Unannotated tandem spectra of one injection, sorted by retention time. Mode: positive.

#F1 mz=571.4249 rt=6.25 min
strong (>30%): 227.200
medium (5-30%): 228.204 553.395 571.426
weak (<5%): 89.058 133.085 177.112 229.207 375.200 554.400

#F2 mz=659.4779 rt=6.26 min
strong (>30%): 227.200
medium (5-30%): 89.059 133.085 228.203 641.447 659.478
weak (<5%): 177.110 229.206 359.277 463.251 597.421 642.450

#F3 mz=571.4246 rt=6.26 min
strong (>30%): 227.200
medium (5-30%): 228.203 553.394 571.424
weak (<5%): 89.059 133.085 177.111 229.206 375.198 554.398

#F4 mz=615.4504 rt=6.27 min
strong (>30%): 227.200
medium (5-30%): 133.085 228.204 597.421 615.452
weak (<5%): 89.059 177.110 221.139 229.205 419.225 553.393 598.424

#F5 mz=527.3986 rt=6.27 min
strong (>30%): 227.200
medium (5-30%): 228.203 509.368
weak (<5%): 89.059 133.085 177.111 229.207 510.372 511.371 527.398

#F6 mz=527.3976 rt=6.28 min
strong (>30%): 227.200
medium (5-30%): 228.203 509.368 527.398
weak (<5%): 89.059 133.085 177.112 229.206 331.170 510.371

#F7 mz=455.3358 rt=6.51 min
strong (>30%): 455.332
medium (5-30%): 95.083 115.035 123.115 129.106 137.045 157.103 165.088 174.109 249.145 338.203 452.370 453.274 453.322
weak (<5%): 134.067 147.119 149.098 155.072 185.131 333.244 397.381 453.768

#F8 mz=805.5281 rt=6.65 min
strong (>30%): 805.529
medium (5-30%): 89.058 133.084 309.258
weak (<5%): 87.041 109.100 122.098 123.115 187.151 283.706 309.186 325.266 385.106 513.020 687.357 690.390 742.437 801.492 801.583 802.470 802.579 803.457

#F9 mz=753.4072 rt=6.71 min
strong (>30%): 753.405
medium (5-30%): 89.060 225.182 393.276 453.294 513.315 573.337 574.337 633.360 691.398 693.393 694.392 749.463 750.420 750.458 751.428 751.516
weak (<5%): 101.096 157.131 175.135 634.364 751.819

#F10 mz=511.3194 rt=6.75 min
strong (>30%): 255.232 511.318
medium (5-30%): 89.057 133.086 175.129 177.108 256.234
weak (<5%): 86.061 117.088 218.102 218.171 239.170 315.215 327.197 345.900 496.414 500.328 500.819 502.929 508.297 508.820 509.308

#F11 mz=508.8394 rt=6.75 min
strong (>30%): 255.230
medium (5-30%): 89.058 133.083 144.077 227.205 256.233 447.265 500.321 500.825 506.316 507.287 508.845
weak (<5%): 142.028 145.101 148.092 168.117 247.214 331.274 337.737 395.228 485.304 506.532

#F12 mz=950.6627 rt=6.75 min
strong (>30%): 255.231 950.663
medium (5-30%): 89.058 133.086 177.116 256.237
weak (<5%): 87.043 211.196 213.127 253.219 257.246 266.178 713.432 800.528 835.453 895.469 897.457 913.652 933.632 934.646 946.570 947.621

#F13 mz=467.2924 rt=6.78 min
strong (>30%): 467.293
medium (5-30%): 255.231 256.234
weak (<5%): 81.069 85.088 89.058 123.115 163.144 188.101 199.129 221.133 227.201 243.155 254.137 283.176 315.214 380.986 405.262 407.275 429.088 464.784 465.284

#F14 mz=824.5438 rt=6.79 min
strong (>30%): 824.544
weak (<5%): 255.232 256.234 595.325

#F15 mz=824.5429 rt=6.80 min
strong (>30%): 824.543
weak (<5%): 255.232 256.232 595.329 820.596

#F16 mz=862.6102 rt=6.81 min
strong (>30%): 255.231 862.607
medium (5-30%): 89.058 133.085 256.234
weak (<5%): 87.041 131.072 177.110 257.231 299.253 387.311 393.210 639.354 779.519 801.561 845.582 859.494 859.610

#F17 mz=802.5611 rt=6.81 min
strong (>30%): 255.231
medium (5-30%): 133.085 256.235 802.557
weak (<5%): 89.059 177.112 221.136 253.216 257.240 265.167 299.254 387.310 388.309 431.339 799.518

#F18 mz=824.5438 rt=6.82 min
strong (>30%): 824.543
weak (<5%): 255.232 256.235 595.331 820.595 821.603

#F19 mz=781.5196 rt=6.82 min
strong (>30%): 779.514
medium (5-30%): 781.521
weak (<5%): 551.306

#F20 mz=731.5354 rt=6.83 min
strong (>30%): 255.231
medium (5-30%): 133.085 256.235 713.506 731.538
weak (<5%): 89.059 177.112 257.237 299.257 387.311 507.277 714.509 715.510

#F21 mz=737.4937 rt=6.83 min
strong (>30%): 735.488
medium (5-30%): 737.494

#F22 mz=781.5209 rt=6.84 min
strong (>30%): 779.515
medium (5-30%): 781.521
weak (<5%): 551.302

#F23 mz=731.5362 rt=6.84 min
strong (>30%): 255.232
medium (5-30%): 89.058 133.085 256.235 713.506 731.536
weak (<5%): 177.111 257.238 507.282 714.509 715.510

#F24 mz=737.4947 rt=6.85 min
strong (>30%): 735.488
medium (5-30%): 737.494
weak (<5%): 507.279

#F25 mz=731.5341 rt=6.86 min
strong (>30%): 255.231
medium (5-30%): 89.059 133.084 256.234 713.503 731.535
weak (<5%): 177.111 253.217 257.239 299.260 387.311 507.281 714.512

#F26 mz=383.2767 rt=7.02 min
strong (>30%): 383.275
medium (5-30%): 91.055 133.100 212.104 381.262
weak (<5%): 128.045 135.113 145.043 153.115 178.098 215.140 232.210 242.098 283.284 321.236 359.182 381.343

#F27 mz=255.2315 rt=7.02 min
strong (>30%): 255.235
medium (5-30%): 102.090 121.099 132.124 142.128 163.154 237.241

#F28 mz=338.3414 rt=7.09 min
strong (>30%): 338.337
medium (5-30%): 83.084 85.097 86.060 86.103 90.976 93.067 95.083 97.062 109.103 111.081 114.093 125.135 133.085 135.117 156.137 161.130 163.145 254.247 262.875 304.305 322.310

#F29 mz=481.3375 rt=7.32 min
strong (>30%): 283.262
medium (5-30%): 81.066 89.057 133.084 175.096 177.111 221.141 284.265 479.338
weak (<5%): 80.046 83.088 87.042 99.117 109.016 124.085 139.156 147.124 155.104 221.118 262.163 329.220 465.076

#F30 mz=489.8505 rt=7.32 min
strong (>30%): 283.263
medium (5-30%): 89.058 133.085 166.098 188.103 239.244 283.212 284.265 307.217 488.304
weak (<5%): 144.069 171.140 185.132 227.141 239.176 240.236 283.723 297.243 333.276 348.730 469.338 487.320

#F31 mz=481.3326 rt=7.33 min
strong (>30%): 283.262
medium (5-30%): 89.059 133.085 177.112 284.266 479.360
weak (<5%): 80.055 95.083 134.092 135.109 144.060 155.089 169.124 177.149 188.149 209.133 239.236 283.178 353.219 362.231 470.306 478.830

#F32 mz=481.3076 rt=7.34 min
strong (>30%): 283.262 481.307
medium (5-30%): 89.058 133.085 177.110 239.239 284.266
weak (<5%): 83.088 87.042 90.062 95.084 109.101 146.095 171.141 219.127 221.134 240.239 254.141 265.157 309.188 327.213 479.313

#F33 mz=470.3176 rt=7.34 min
strong (>30%): 283.262
medium (5-30%): 89.059 133.083 166.090 188.102 239.236 284.263 467.326 467.535 470.313
weak (<5%): 83.046 99.117 109.101 123.118 126.135 127.110 164.119 232.074 289.166 327.204 422.163 468.542

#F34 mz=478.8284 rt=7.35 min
strong (>30%): 283.262
medium (5-30%): 87.043 89.058 95.085 133.085 199.168 239.239 284.268
weak (<5%): 83.088 139.146 144.074 171.137 175.094 177.113 201.809 232.151 267.169 285.212 287.156 417.300 459.343 470.320

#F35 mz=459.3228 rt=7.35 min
strong (>30%): 283.262
medium (5-30%): 89.059 133.083 177.113 284.264 457.355
weak (<5%): 83.089 85.103 87.042 110.099 155.096 209.151 221.144 229.118 239.238 285.269 303.264 307.269 309.196 355.266 373.816 401.356

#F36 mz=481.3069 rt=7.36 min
strong (>30%): 283.263 481.307
medium (5-30%): 89.059 133.086 284.266
weak (<5%): 83.087 85.099 87.044 95.086 102.067 123.116 155.092 177.109 188.100 221.226 239.236 276.151 283.184 351.193 460.284 478.296 479.325

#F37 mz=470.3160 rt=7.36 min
strong (>30%): 283.262
medium (5-30%): 89.057 133.088 239.232 284.265 377.215 470.314
weak (<5%): 91.063 97.099 127.040 131.065 152.144 232.126 235.167 283.162 286.040 289.288 322.299 373.734 454.363 467.389 467.547

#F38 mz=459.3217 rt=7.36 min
strong (>30%): 89.059 283.262
medium (5-30%): 87.047 124.078 133.083 155.097 177.114 221.136 239.237 284.264 379.315 457.348
weak (<5%): 95.083 173.133 199.122 212.133 265.163 285.263 311.258 363.775 380.876 456.289

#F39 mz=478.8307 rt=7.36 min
strong (>30%): 283.262
medium (5-30%): 89.058 95.083 199.169 284.266
weak (<5%): 79.050 81.030 85.100 90.065 109.100 165.093 174.072 177.109 209.995 228.154 341.727 377.210 421.236 425.330 433.034 470.311 472.220

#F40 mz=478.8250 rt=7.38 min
strong (>30%): 283.262
medium (5-30%): 87.040 123.114 133.072 144.075 163.068 165.087 175.082 199.168 205.055 221.228 239.237 269.722 284.268 305.170 329.732 351.192 351.749 371.252 387.225 431.304 443.348

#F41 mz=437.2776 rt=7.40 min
strong (>30%): 98.983 283.263 437.281
medium (5-30%): 81.065 82.946 89.054 124.079 135.118 171.132 177.111 219.212 221.136 227.143 251.112 269.247 277.090 284.260 377.264 378.285 418.340 435.351
weak (<5%): 320.306

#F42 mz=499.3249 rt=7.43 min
strong (>30%): 499.323
medium (5-30%): 81.066 87.044 89.059 95.084 110.102 111.079 133.083 135.078 169.112 233.180 239.229 271.191 283.267 317.250 321.277 351.252 381.308 391.340 454.851 496.284 497.343

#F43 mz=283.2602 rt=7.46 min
strong (>30%): 283.263
medium (5-30%): 83.086 97.063
weak (<5%): 111.109 135.116 148.075 175.144 177.108 245.224 265.248

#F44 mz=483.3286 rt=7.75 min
strong (>30%): 481.349 483.330
medium (5-30%): 230.946 480.550
weak (<5%): 87.043 95.086 99.078 121.046 127.145 159.117 203.102 264.958 326.292 364.987 365.287 367.189 371.791 398.297 429.078 440.941 481.256 481.551

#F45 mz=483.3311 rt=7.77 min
strong (>30%): 481.352 483.330
medium (5-30%): 298.090 480.544 481.267 481.553
weak (<5%): 81.067 98.979 103.078 124.120 138.980 186.114 224.064 282.117 303.210 361.311 409.304 425.319 438.208 445.095 446.221 480.355

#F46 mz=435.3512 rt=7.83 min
strong (>30%): 98.983
medium (5-30%): 151.092 163.095 267.170 283.271
weak (<5%): 83.085 113.094 115.077 155.179 209.096 310.280 406.337 414.342 433.060 433.219

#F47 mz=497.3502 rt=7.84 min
strong (>30%): 494.565 495.568
medium (5-30%): 87.039 98.981 171.141 198.080 227.198 268.163 311.301 312.311 477.345 494.323 494.820 495.331 495.822
weak (<5%): 83.085 90.060 172.147 228.199 435.361 476.377 481.335

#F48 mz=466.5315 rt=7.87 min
strong (>30%): 466.533
medium (5-30%): 205.197
weak (<5%): 97.061 113.129 123.119 127.075 151.069 168.135 170.892 224.032 239.145 254.711 265.156 277.219 289.289 347.325 377.215 406.274 408.358 415.034 432.328 449.348

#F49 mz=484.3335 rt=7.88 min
strong (>30%): 311.294
medium (5-30%): 97.098 101.089 115.112 128.968 131.000 133.083 166.088 173.150 267.268 312.294 481.266 481.345 481.547 482.368
weak (<5%): 89.063 152.051 171.142 177.111 191.126 249.254 340.316

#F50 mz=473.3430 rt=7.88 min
strong (>30%): 311.293
medium (5-30%): 89.057 117.088 133.085 137.134 171.139 227.200 233.165 246.162 267.270 296.343 312.297 313.301 470.350 471.335
weak (<5%): 81.067 87.042 99.114 112.122 340.198 417.297 459.278

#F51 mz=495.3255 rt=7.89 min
strong (>30%): 311.293 495.323
medium (5-30%): 89.059 133.085 177.110 312.297
weak (<5%): 85.100 87.044 109.103 131.070 134.084 155.099 175.098 199.127 221.137 265.165 267.268 268.270 311.223 313.297 397.237 484.326

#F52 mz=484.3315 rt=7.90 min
strong (>30%): 311.295
medium (5-30%): 89.058 115.112 133.087 177.115 210.114 312.295 481.259
weak (<5%): 97.096 109.103 144.079 166.092 173.159 185.131 231.194 232.132 249.271 314.311 331.806 378.210 421.238 481.436

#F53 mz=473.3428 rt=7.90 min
strong (>30%): 311.294 312.299
medium (5-30%): 89.058 95.086 133.084 177.112 311.257 470.366 471.332
weak (<5%): 81.071 87.043 103.109 109.100 111.108 117.090 135.087 175.147 313.303 395.849 432.210 450.279 471.282

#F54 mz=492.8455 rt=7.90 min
strong (>30%): 89.058 311.292
medium (5-30%): 133.086 177.112 312.297 484.325
weak (<5%): 87.044 98.985 99.114 111.114 116.998 131.070 135.115 144.075 146.096 227.199 267.266 289.310 311.248 335.280 484.786 485.341

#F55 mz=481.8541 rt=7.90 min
strong (>30%): 311.293
medium (5-30%): 117.088 267.268 312.302 480.296
weak (<5%): 85.103 87.043 89.057 99.080 137.132 166.088 188.094 197.083 221.137 249.263 254.140 259.192 268.167 279.700 321.231 393.182 463.395

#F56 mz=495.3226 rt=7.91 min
strong (>30%): 311.293 495.325
medium (5-30%): 89.060 133.084 312.295
weak (<5%): 81.069 98.981 111.058 111.073 131.072 155.095 157.131 161.062 175.098 177.110 199.123 210.118 221.139 227.202 267.267 313.304 476.330

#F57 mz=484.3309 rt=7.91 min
strong (>30%): 311.293
medium (5-30%): 87.043 89.058 133.082 144.075 312.302 481.344
weak (<5%): 81.069 84.084 85.064 85.101 111.113 115.112 185.131 237.135 254.141 267.268 321.234 342.203 377.214 481.259 482.481

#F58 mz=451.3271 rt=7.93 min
strong (>30%): 133.085 311.294 312.296
medium (5-30%): 83.084 89.060 95.087 98.986 155.095 183.169 249.256 264.140 267.260 268.268 310.191
weak (<5%): 99.993 109.100 111.117 176.135 229.167 353.187 415.245 424.343

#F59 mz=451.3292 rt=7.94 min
strong (>30%): 133.085 311.293
medium (5-30%): 89.056 98.991 102.069 146.098 177.115 183.172 227.198 265.164 312.301
weak (<5%): 85.099 107.047 109.102 124.078 131.069 153.162 155.100 199.126 247.155 254.136 449.280

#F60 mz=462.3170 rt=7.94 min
strong (>30%): 311.293
medium (5-30%): 83.081 87.043 95.083 107.082 133.079 138.139 177.090 177.106 223.060 231.141 239.142 240.042 240.151 254.137 265.043 267.266 310.334 312.251 312.297 428.361 430.516

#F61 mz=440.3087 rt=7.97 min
strong (>30%): 438.504
medium (5-30%): 85.103 95.084 178.175 203.117 226.021 227.206 268.274 311.294 315.803 381.352 420.379 437.185 438.439

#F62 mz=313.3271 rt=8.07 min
strong (>30%): 311.293
medium (5-30%): 313.329
weak (<5%): 85.100 97.061 99.104 172.988 175.144 190.159 195.163 242.276 251.232 260.205 270.319 311.338 311.365

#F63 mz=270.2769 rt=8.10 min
strong (>30%): 270.278
medium (5-30%): 85.100
weak (<5%): 111.111 113.132

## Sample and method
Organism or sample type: Homo sapiens
MS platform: maXis impact HD
Sample: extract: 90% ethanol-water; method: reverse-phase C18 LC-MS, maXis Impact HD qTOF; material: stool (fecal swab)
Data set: American Gut Phase 1 - Metabolomics
MassIVE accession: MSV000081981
